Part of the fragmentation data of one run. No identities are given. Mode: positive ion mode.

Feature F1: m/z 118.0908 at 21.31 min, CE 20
{"data": [[118.0868,100]]}

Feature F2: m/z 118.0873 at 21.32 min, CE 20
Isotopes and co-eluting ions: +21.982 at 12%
{"data": [[118.0858,100]]}

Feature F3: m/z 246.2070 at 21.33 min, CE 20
{"data": [[246.2067,100]]}

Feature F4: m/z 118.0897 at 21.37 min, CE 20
{"data": [[118.0872,100]]}

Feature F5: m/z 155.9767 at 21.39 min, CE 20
{"data": [[98.9756,100]]}

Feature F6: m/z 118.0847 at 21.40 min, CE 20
{"data": [[118.0868,100]]}

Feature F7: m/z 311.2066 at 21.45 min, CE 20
{"data": [[311.2006,100]]}

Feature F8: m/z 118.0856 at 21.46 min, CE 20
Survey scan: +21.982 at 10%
{"data": [[118.0876,100]]}

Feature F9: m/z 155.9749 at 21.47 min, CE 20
{"data": [[98.9754,100]]}

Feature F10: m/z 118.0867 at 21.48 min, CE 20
{"data": [[118.0873,100]]}

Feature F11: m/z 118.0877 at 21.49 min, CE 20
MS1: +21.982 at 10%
{"data": [[118.0870,100]]}

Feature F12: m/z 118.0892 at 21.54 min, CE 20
{"data": [[118.0872,100]]}

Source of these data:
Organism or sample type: Homo sapiens
Mass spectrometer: Bruker Impact II QqTOF
Study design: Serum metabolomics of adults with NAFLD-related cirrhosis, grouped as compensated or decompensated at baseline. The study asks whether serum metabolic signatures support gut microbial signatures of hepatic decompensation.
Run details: clinical group: decompensated NAFLD-related cirrhosis; material: serum; method: HILIC; SeQuant ZIC-pHILIC Column; Bruker Impact II QqTOF; chromatography: HILIC; SeQuant ZIC-pHILIC Column
Data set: Cirrhosis-related metabolomics study
